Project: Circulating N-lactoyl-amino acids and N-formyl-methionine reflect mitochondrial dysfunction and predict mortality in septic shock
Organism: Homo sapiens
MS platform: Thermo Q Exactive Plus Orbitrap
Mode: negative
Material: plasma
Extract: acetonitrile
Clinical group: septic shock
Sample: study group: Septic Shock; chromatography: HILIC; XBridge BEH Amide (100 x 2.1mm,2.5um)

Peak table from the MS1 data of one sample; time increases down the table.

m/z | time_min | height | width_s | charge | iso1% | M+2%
201.982 | 1.59 | 3.1e5 | 13 | - | - | -
248.990 | 1.59 | 2.7e5 | 5 | - | - | -
327.066 | 1.59 | 2.6e5 | 6 | - | - | -
790.565 | 1.59 | 2.3e5 | 6 | 1 | 50 | -
266.009 | 1.59 | 2.0e5 | 3 | - | - | -
792.576 | 1.59 | 1.7e5 | 7 | - | - | -
246.577 | 1.59 | 1.7e5 | 6 | - | - | -
108.022 | 1.59 | 1.4e5 | 9 | - | - | -
716.525 | 1.59 | 1.3e5 | 5 | - | - | -
315.146 | 1.59 | 1.3e5 | 8 | - | - | -
135.056 | 1.59 | 1.2e5 | 15 | - | - | -
325.166 | 1.59 | 1.1e5 | 14 | - | - | -
425.255 | 1.59 | 1.0e5 | 5 | - | - | -
182.028 | 1.59 | 1.0e5 | 8 | - | - | -
194.046 | 1.61 | 1.1e6 | 5 | - | - | -
199.098 | 1.61 | 9.0e5 | 6 | - | - | -
224.026 | 1.61 | 8.7e5 | 5 | - | - | -
95.025 | 1.61 | 8.6e5 | 7 | - | - | -
183.103 | 1.61 | 5.7e5 | 7 | - | - | -
201.150 | 1.61 | 5.6e5 | 5 | - | - | -
324.084 | 1.61 | 5.6e5 | 3 | - | - | -
203.997 | 1.61 | 5.3e5 | 8 | - | - | -
82.954 | 1.61 | 4.5e5 | 6 | - | - | -
249.113 | 1.61 | 4.1e5 | 5 | - | - | -
221.082 | 1.61 | 3.9e5 | 6 | - | - | -
253.145 | 1.61 | 3.7e5 | 6 | - | - | -
128.035 | 1.61 | 3.6e5 | 8 | - | - | -
183.066 | 1.61 | 3.5e5 | 7 | - | - | -
121.102 | 1.61 | 3.5e5 | 5 | - | - | -
209.118 | 1.61 | 3.3e5 | 7 | - | - | -
163.040 | 1.61 | 3.2e5 | 3 | - | - | -
537.417 | 1.61 | 3.0e5 | 5 | - | - | -
224.971 | 1.61 | 2.9e5 | 10 | - | - | -
507.273 | 1.61 | 2.7e5 | 5 | - | - | -
163.077 | 1.61 | 2.5e5 | 10 | - | - | -
155.071 | 1.61 | 2.4e5 | 13 | - | - | -
301.166 | 1.61 | 2.2e5 | 5 | - | - | -
141.056 | 1.61 | 2.0e5 | 14 | - | - | -
243.124 | 1.61 | 1.9e5 | 14 | - | - | -
124.992 | 1.61 | 1.8e5 | 5 | - | - | -
275.114 | 1.61 | 1.7e5 | 6 | - | - | -
189.052 | 1.61 | 1.7e5 | 6 | - | - | -
399.203 | 1.61 | 1.7e5 | 13 | - | - | -
179.072 | 1.61 | 1.4e5 | 3 | - | - | -
153.056 | 1.61 | 1.4e5 | 15 | - | - | -
84.951 | 1.61 | 1.3e5 | 6 | - | - | -
169.087 | 1.61 | 1.3e5 | 7 | - | - | -
313.239 | 1.61 | 1.1e5 | 7 | - | - | -
345.192 | 1.61 | 1.1e5 | 9 | - | - | -
401.219 | 1.61 | 1.1e5 | 10 | - | - | -
387.203 | 1.61 | 1.1e5 | 14 | - | - | -
111.045 | 1.61 | 1.0e5 | 17 | - | - | -
317.161 | 1.61 | 9.4e4 | 9 | - | - | -
211.025 | 1.61 | 9.3e4 | 7 | - | - | -
169.051 | 1.61 | 8.7e4 | 9 | - | - | -
155.046 | 1.63 | 9.8e5 | 5 | - | - | -
101.025 | 1.63 | 9.5e5 | 8 | - | - | -
673.257 | 1.63 | 9.5e5 | 6 | 1 | 40 | -
156.042 | 1.63 | 9.0e5 | 5 | - | - | -
761.582 | 1.63 | 7.8e5 | 6 | 1 | 43 | -
885.551 | 1.63 | 6.5e5 | 5 | 1 | 49 | -
211.134 | 1.63 | 6.1e5 | 5 | - | - | -
383.172 | 1.63 | 6.0e5 | 5 | - | - | -
232.058 | 1.63 | 5.9e5 | 7 | - | - | -
509.289 | 1.63 | 5.5e5 | 5 | - | - | -
129.050 | 1.63 | 4.8e5 | 3 | - | - | -
759.566 | 1.63 | 4.7e5 | 6 | 1 | 55 | -
249.008 | 1.63 | 3.1e5 | 14 | - | - | -
108.046 | 1.63 | 2.9e5 | 17 | - | - | -
733.550 | 1.63 | 2.7e5 | 3 | 1 | 33 | -
202.051 | 1.63 | 2.5e5 | 5 | - | - | -
149.024 | 1.63 | 2.0e5 | 5 | - | - | -
413.182 | 1.63 | 1.5e5 | 5 | - | - | -
308.162 | 1.63 | 1.2e5 | 6 | - | - | -
263.060 | 1.63 | 1.2e5 | 6 | - | - | -
833.519 | 1.63 | 1.1e5 | 5 | - | - | -
261.135 | 1.63 | 1.0e5 | 5 | - | - | -
293.140 | 1.63 | 9.7e4 | 5 | - | - | -
353.234 | 1.63 | 9.4e4 | 5 | - | - | -
204.981 | 1.65 | 5.0e5 | 9 | - | - | -
85.030 | 1.65 | 3.1e5 | 21 | - | - | -
300.120 | 1.65 | 2.5e5 | 6 | - | - | -
425.182 | 1.65 | 2.3e5 | 6 | - | - | -
208.976 | 1.65 | 2.0e5 | 11 | - | - | -
787.598 | 1.65 | 1.7e5 | 5 | - | - | -
423.239 | 1.65 | 1.0e5 | 5 | - | - | -
244.101 | 1.65 | 9.2e4 | 4 | - | - | -
95.014 | 1.65 | 6.2e4 | 19 | - | - | -
283.109 | 1.67 | 6.2e5 | 8 | 1 | 16 | -
175.025 | 1.67 | 5.7e5 | 8 | - | - | -
249.048 | 1.67 | 3.3e5 | 8 | - | - | -
626.346 | 1.67 | 2.7e5 | 6 | - | - | -
247.082 | 1.67 | 1.8e5 | 14 | - | - | -
222.114 | 1.67 | 1.7e5 | 5 | - | - | -
397.223 | 1.67 | 1.2e5 | 7 | - | - | -
141.092 | 1.69 | 1.0e6 | 17 | 1 | 12 | -
173.118 | 1.69 | 4.8e5 | 8 | - | - | -
223.170 | 1.69 | 3.4e5 | 6 | - | - | -
565.363 | 1.69 | 2.5e5 | 5 | - | - | -
585.331 | 1.69 | 2.1e5 | 6 | - | - | -
